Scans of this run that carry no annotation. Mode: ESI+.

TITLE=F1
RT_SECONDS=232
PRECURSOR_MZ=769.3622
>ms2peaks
83.106/10%;103.053/5%;185.044/12%;195.007/5%;213.078/6%
305.163/7%;310.179/5%;356.266/11%;361.074/39%;362.082/12%
371.714/10%;373.271/7%;374.275/5%;406.021/10%;431.277/44%
432.290/7%;433.037/9%;448.245/8%;453.174/7%;466.246/6%
474.052/6%;474.134/6%;493.038/5%;507.062/8%;507.704/7%
535.579/7%;567.628/9%;593.330/28%;594.333/11%;598.556/6%
647.748/7%;673.334/9%;683.669/8%;706.521/5%;735.493/6%
769.357/100%
//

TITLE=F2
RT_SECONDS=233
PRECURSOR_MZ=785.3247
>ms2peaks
86.097/9%;171.120/9%;175.083/8%;177.057/9%;189.008/9%
275.031/7%;293.088/11%;294.186/8%;355.263/12%;368.080/8%
376.080/7%;411.236/8%;412.230/7%;413.159/9%;414.660/10%
429.229/12%;432.018/8%;438.241/12%;447.247/32%;448.247/16%
465.256/39%;466.258/26%;483.267/9%;567.132/8%;573.064/8%
575.719/8%;590.865/7%;643.851/7%;679.240/7%;703.172/8%
716.285/12%;719.985/7%;733.097/8%;751.114/7%;754.817/8%
785.324/100%
//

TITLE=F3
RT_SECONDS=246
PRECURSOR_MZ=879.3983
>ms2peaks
110.071/7%;139.049/8%;141.867/11%;145.028/16%;177.054/100%
265.156/17%;276.040/8%;291.134/27%;292.138/8%;293.072/12%
308.067/13%;308.218/7%;324.098/7%;325.105/33%;341.791/7%
351.083/37%;352.089/10%;357.101/7%;359.262/7%;413.206/11%
414.210/9%;422.175/7%;439.187/17%;440.184/9%;530.301/7%
552.636/8%;559.356/8%;618.779/7%;727.075/8%;745.283/8%
839.000/12%;842.084/7%;858.348/8%;872.865/9%;877.869/8%
879.394/50%
//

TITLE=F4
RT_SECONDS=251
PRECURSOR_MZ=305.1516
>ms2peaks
93.070/6%;97.029/5%;98.978/7%;107.083/12%;110.976/5%
139.041/5%;148.121/5%;158.996/21%;161.131/7%;165.008/5%
168.935/5%;177.008/13%;179.070/6%;187.107/6%;200.156/6%
201.126/6%;204.083/5%;212.074/5%;213.162/10%;214.113/6%
224.125/16%;233.098/13%;242.099/6%;242.135/20%;245.109/5%
254.136/9%;259.098/5%;266.130/7%;269.112/7%;284.208/5%
287.139/27%;287.169/6%;296.123/5%;296.146/8%;299.117/5%
305.152/100%
//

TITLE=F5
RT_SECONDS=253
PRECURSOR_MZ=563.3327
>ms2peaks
135.116/20%;140.069/11%;145.054/11%;167.081/13%;171.117/11%
174.139/11%;183.114/33%;191.069/10%;199.149/18%;220.038/12%
227.151/20%;227.180/10%;263.106/10%;277.199/10%;312.102/10%
337.253/12%;354.194/11%;375.265/12%;432.037/16%;432.963/10%
433.128/12%;466.183/11%;467.253/10%;471.461/12%;476.183/10%
504.121/11%;509.303/100%;510.310/45%;511.324/11%;517.211/11%
518.849/11%;522.039/15%;527.306/54%;528.320/21%;538.009/10%
545.328/21%
//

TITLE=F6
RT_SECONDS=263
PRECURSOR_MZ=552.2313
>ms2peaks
119.084/5%;133.106/5%;144.063/5%;149.134/4%;228.921/5%
252.102/4%;265.110/5%;269.103/9%;285.116/6%;331.005/4%
351.038/5%;355.270/4%;377.194/4%;395.227/9%;396.127/4%
396.230/5%;413.238/31%;414.242/20%;414.299/4%;417.224/7%
426.045/5%;431.251/23%;433.254/5%;449.275/5%;493.194/24%
494.192/6%;504.125/5%;508.694/5%;511.210/46%;512.198/8%
513.212/7%;515.202/4%;529.215/100%;530.220/26%;531.208/22%
548.671/5%
//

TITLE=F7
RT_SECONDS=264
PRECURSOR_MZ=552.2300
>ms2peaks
123.080/4%;154.934/5%;175.144/7%;189.170/4%;215.175/4%
269.102/5%;361.192/4%;395.224/14%;413.236/46%;414.244/14%
415.241/7%;431.247/23%;432.252/8%;449.258/7%;471.012/5%
493.191/23%;509.354/4%;511.208/28%;512.210/9%;513.203/4%
529.219/100%;530.209/29%;531.216/5%;534.381/4%;534.744/4%
547.225/5%
//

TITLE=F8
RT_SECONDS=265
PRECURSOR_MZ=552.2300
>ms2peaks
267.104/5%;395.233/17%;413.240/29%;414.235/6%;431.253/11%
432.250/5%;493.199/17%;495.197/5%;511.207/19%;512.200/14%
529.102/4%;529.215/100%;530.220/26%;531.214/11%;547.228/6%
//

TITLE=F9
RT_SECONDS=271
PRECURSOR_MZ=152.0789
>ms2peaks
110.034/47%;123.044/49%;129.036/65%;129.060/59%;133.049/61%
134.010/47%;137.059/78%;137.998/39%;138.023/57%;138.067/100%
146.992/59%;152.078/82%
//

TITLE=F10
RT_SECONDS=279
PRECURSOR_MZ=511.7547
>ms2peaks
85.030/5%;119.087/4%;121.101/7%;124.991/7%;129.053/6%
145.101/5%;147.113/6%;159.098/5%;164.157/5%;175.147/5%
185.013/9%;185.131/4%;187.148/6%;201.007/4%;219.022/5%
239.021/5%;243.217/5%;261.026/6%;279.044/8%;289.076/4%
292.052/4%;293.019/7%;301.028/4%;311.035/5%;335.034/7%
425.100/16%;481.081/15%;482.086/7%;491.241/18%;491.409/4%
491.484/5%;500.185/9%;500.247/100%;500.744/62%;501.248/24%
511.756/8%
//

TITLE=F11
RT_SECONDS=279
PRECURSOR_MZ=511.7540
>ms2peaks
107.085/9%;131.048/5%;142.027/11%;143.000/7%;159.115/7%
167.029/5%;170.996/6%;179.007/7%;198.961/8%;201.166/6%
217.197/6%;219.017/6%;229.199/8%;244.036/6%;273.264/6%
275.009/6%;279.044/11%;281.075/5%;293.017/9%;305.054/8%
322.276/8%;335.042/6%;353.034/12%;355.272/8%;373.277/11%
415.299/5%;425.083/9%;461.560/5%;476.302/8%;481.086/21%
482.083/6%;491.252/18%;493.831/8%;500.248/100%;500.748/33%
501.254/19%
//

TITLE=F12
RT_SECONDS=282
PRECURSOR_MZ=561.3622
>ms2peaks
115.957/9%;124.015/6%;147.119/9%;161.124/7%;172.968/10%
187.064/9%;203.088/8%;215.184/9%;224.001/7%;300.280/10%
319.801/15%;322.161/8%;335.058/9%;339.001/9%;352.308/8%
366.336/7%;415.173/9%;480.106/11%;489.099/7%;490.753/7%
493.290/7%;494.137/8%;499.344/10%;508.777/7%;512.254/8%
514.417/8%;514.738/8%;515.238/7%;522.276/7%;524.576/9%
525.973/9%;542.419/8%;558.312/11%;559.104/11%;559.304/11%
561.364/100%
//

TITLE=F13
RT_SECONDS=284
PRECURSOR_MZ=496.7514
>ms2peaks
82.949/7%;85.028/11%;88.039/8%;109.099/9%;145.100/7%
147.114/8%;150.027/9%;173.126/10%;180.108/7%;203.027/13%
211.055/9%;232.993/7%;249.026/31%;256.052/8%;264.018/8%
323.030/13%;368.032/9%;386.722/7%;401.165/7%;405.200/8%
409.064/9%;451.070/18%;452.087/8%;454.116/10%;476.236/10%
476.578/12%;476.732/9%;476.966/13%;478.230/7%;480.954/7%
482.293/10%;485.153/7%;485.240/100%;485.741/38%;486.245/27%
494.333/8%
//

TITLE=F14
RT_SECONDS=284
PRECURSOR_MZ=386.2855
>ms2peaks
81.069/96%;83.088/39%;86.033/61%;95.086/72%;99.991/48%
109.101/100%;131.110/61%;134.995/41%;135.120/46%;145.050/48%
149.131/80%;150.126/43%;152.002/43%;156.125/57%;159.011/37%
160.070/85%;169.991/37%;189.989/72%;205.098/50%;217.195/46%
229.103/50%;239.028/48%;239.124/37%;262.133/46%;267.179/48%
293.125/52%;295.837/46%;305.030/35%;312.950/39%;365.431/74%
384.280/72%
//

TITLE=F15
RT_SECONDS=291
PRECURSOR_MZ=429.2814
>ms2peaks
85.036/10%;117.064/8%;121.102/33%;129.069/11%;137.046/10%
173.124/9%;182.101/10%;213.158/8%;221.057/10%;227.179/10%
237.161/15%;241.194/19%;249.175/9%;249.791/12%;250.937/10%
254.204/10%;255.210/15%;267.205/10%;279.051/9%;286.903/10%
306.220/10%;321.932/8%;327.084/12%;331.072/8%;337.224/14%
359.256/9%;367.296/18%;375.138/12%;389.161/10%;395.300/12%
404.995/9%;410.042/9%;413.305/88%;414.286/10%;427.133/11%
429.283/100%
//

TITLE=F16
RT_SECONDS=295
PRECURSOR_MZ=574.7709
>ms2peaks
109.064/8%;109.110/8%;127.036/10%;135.120/7%;147.118/5%
161.135/7%;173.131/12%;197.133/6%;203.181/11%;205.056/8%
227.181/5%;264.913/7%;278.157/6%;279.038/38%;280.047/8%
287.054/6%;333.056/6%;337.179/7%;349.037/7%;425.100/19%
452.134/6%;465.094/5%;481.090/37%;482.078/8%;491.722/8%
523.109/6%;539.089/6%;543.533/6%;554.257/15%;555.266/7%
563.261/100%;563.762/44%;564.271/13%;565.752/7%;573.163/6%
574.774/24%
//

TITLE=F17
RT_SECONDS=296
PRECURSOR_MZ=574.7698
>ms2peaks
127.039/20%;141.007/6%;145.052/8%;145.101/24%;159.119/6%
162.137/8%;167.038/7%;170.998/8%;177.015/7%;185.007/8%
192.042/7%;205.196/6%;223.021/7%;237.041/7%;279.043/28%
293.015/10%;313.260/8%;335.036/14%;383.019/7%;425.096/7%
481.087/39%;482.082/9%;491.249/11%;523.221/7%;554.256/19%
554.463/8%;556.252/7%;557.119/7%;559.905/9%;563.264/100%
563.695/7%;563.764/63%;564.267/28%;564.765/11%;565.252/8%
574.776/21%
//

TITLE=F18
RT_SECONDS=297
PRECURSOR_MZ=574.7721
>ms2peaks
110.977/8%;122.983/7%;127.040/21%;143.095/8%;147.121/9%
158.971/10%;161.138/8%;170.128/8%;183.041/8%;203.176/12%
221.039/8%;226.041/7%;234.230/8%;237.032/8%;256.164/8%
256.961/8%;261.035/29%;264.881/9%;267.068/7%;279.040/34%
280.044/7%;359.282/9%;395.416/7%;425.092/17%;427.186/9%
432.241/8%;457.988/8%;481.087/25%;482.108/7%;493.055/9%
554.261/9%;563.113/11%;563.266/100%;563.769/49%;564.264/34%
574.771/17%
//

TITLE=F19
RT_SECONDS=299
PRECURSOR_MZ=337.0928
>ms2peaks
117.051/56%;159.119/42%;183.103/44%;199.979/49%;201.082/100%
217.063/60%;220.093/36%;227.949/40%;235.048/36%;260.962/42%
291.198/38%;299.259/49%;308.962/49%;310.957/42%;315.019/44%
321.205/62%;327.075/53%;331.151/58%;335.181/53%;335.222/51%
335.279/51%
//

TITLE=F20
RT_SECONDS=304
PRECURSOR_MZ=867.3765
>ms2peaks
119.086/6%;132.925/6%;143.109/7%;143.170/6%;147.074/7%
147.121/7%;158.881/6%;173.016/8%;294.047/7%;294.084/7%
298.111/6%;302.982/6%;318.061/7%;358.914/6%;373.174/7%
386.769/6%;388.319/6%;409.075/6%;437.192/12%;442.138/7%
453.109/17%;453.176/100%;453.951/7%;454.134/8%;454.168/36%
455.171/15%;456.172/21%;475.473/6%;527.774/6%;657.035/7%
706.316/9%;728.762/9%;774.008/9%;843.084/7%;849.195/8%
864.409/6%
//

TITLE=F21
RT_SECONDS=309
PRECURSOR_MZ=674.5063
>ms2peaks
117.092/30%;130.070/23%;137.064/22%;175.138/20%;177.112/16%
183.000/20%;201.016/17%;207.035/18%;243.077/17%;247.048/17%
298.993/20%;299.124/23%;310.845/17%;337.105/33%;343.896/22%
392.952/30%;413.118/23%;431.500/18%;440.991/17%;441.181/17%
526.967/19%;528.278/25%;533.210/18%;533.265/18%;551.987/16%
555.139/15%;602.097/20%;615.778/18%;625.158/15%;632.039/17%
636.279/24%;654.056/17%;655.958/16%;657.472/15%;670.766/15%
674.502/100%
//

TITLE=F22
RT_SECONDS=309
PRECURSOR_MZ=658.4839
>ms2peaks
117.092/100%;129.072/8%;140.075/9%;147.115/9%;175.133/20%
211.058/10%;220.026/8%;233.173/24%;234.175/11%;245.923/8%
291.201/8%;297.121/10%;309.225/9%;324.073/11%;339.038/8%
349.084/9%;349.252/12%;359.900/8%;377.905/8%;394.914/8%
407.243/8%;426.739/13%;454.970/8%;479.329/8%;480.971/9%
483.355/12%;486.031/12%;534.011/9%;543.131/9%;545.031/9%
565.004/9%;568.652/10%;580.624/13%;591.962/8%;613.024/12%
616.003/8%
//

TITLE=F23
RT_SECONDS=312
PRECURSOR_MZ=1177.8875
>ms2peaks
357.279/100%;358.283/27%;375.290/10%;785.594/34%;786.598/18%
787.602/5%
//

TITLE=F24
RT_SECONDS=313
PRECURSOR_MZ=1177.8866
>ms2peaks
357.279/100%;358.282/25%;375.292/10%;785.595/32%;786.597/18%
787.598/5%
//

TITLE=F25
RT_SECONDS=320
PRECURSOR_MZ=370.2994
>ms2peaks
85.027/16%;90.057/6%;100.078/6%;123.126/11%;129.075/7%
131.049/7%;159.121/8%;177.080/6%;229.923/6%;259.170/7%
267.146/8%;268.256/13%;269.273/12%;273.056/7%;282.168/14%
296.261/5%;302.165/7%;302.977/7%;309.214/11%;311.223/20%
338.005/6%;341.013/8%;343.356/8%;347.151/8%;348.995/11%
351.306/6%;354.256/6%;355.256/11%;358.677/7%;359.996/9%
363.168/6%;368.210/6%;368.232/7%;368.280/34%;370.297/100%
//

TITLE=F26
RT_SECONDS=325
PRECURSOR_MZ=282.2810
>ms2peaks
86.060/40%;98.985/62%;107.086/57%;119.083/83%;133.064/88%
148.902/88%;184.943/57%;193.082/43%;211.125/38%;251.058/48%
252.267/52%;257.072/50%;265.268/52%;266.811/100%;269.905/40%
//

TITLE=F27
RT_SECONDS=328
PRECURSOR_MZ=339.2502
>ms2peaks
119.089/6%;123.069/5%;158.024/5%;186.008/6%;189.038/7%
189.169/4%;193.017/6%;204.942/5%;215.023/5%;219.017/6%
222.951/10%;228.111/7%;230.958/5%;260.970/6%;263.988/6%
264.078/5%;272.127/5%;274.979/5%;277.096/7%;289.874/5%
301.723/6%;321.344/6%;331.231/7%;331.730/5%;337.106/100%
337.236/6%;337.367/7%;339.248/64%
//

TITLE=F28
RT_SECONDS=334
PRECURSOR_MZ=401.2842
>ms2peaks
105.031/4%;117.074/6%;131.003/3%;136.012/4%;153.072/4%
167.047/4%;190.088/3%;221.208/3%;236.998/3%;269.241/6%
275.157/3%;293.156/4%;303.138/6%;305.055/3%;323.172/4%
325.095/4%;336.677/4%;372.248/4%;376.179/3%;377.871/4%
377.967/4%;381.337/7%;382.080/5%;382.317/3%;383.244/3%
383.292/3%;397.161/3%;399.312/12%;399.370/3%;399.716/4%
401.288/100%
//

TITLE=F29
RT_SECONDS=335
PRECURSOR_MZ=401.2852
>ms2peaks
131.002/5%;133.063/4%;149.048/3%;158.084/5%;161.133/6%
163.052/4%;172.055/4%;179.116/3%;189.083/5%;190.079/4%
207.011/3%;242.107/5%;245.948/5%;251.112/3%;257.144/4%
268.217/3%;275.154/14%;276.984/4%;293.162/7%;330.184/3%
331.154/5%;331.212/3%;337.035/4%;354.307/6%;355.228/4%
359.183/3%;363.083/4%;363.211/5%;366.988/7%;371.416/6%
376.682/4%;377.180/12%;380.237/4%;399.303/5%;401.290/100%
//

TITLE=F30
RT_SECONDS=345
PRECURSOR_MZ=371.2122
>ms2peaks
85.028/41%;85.103/9%;99.044/9%;109.071/11%;138.986/11%
166.118/11%;229.924/11%;230.219/13%;243.067/11%;243.940/11%
261.223/14%;261.264/15%;267.164/24%;268.259/15%;279.239/9%
282.283/9%;283.277/10%;284.939/12%;286.182/9%;290.141/16%
307.991/14%;309.013/11%;309.242/20%;324.200/10%;339.263/9%
341.058/13%;343.230/13%;343.941/15%;350.001/11%;352.289/11%
355.259/16%;356.148/9%;362.931/9%;369.250/13%;369.284/13%
371.210/100%
//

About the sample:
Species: Homo sapiens
Acquired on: impact
Extract: ethanol-water (9:1)
Material: feces
Method: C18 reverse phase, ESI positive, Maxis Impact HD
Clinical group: healthy
Time: day 18
Dataset: Malawi Legume Study
MassIVE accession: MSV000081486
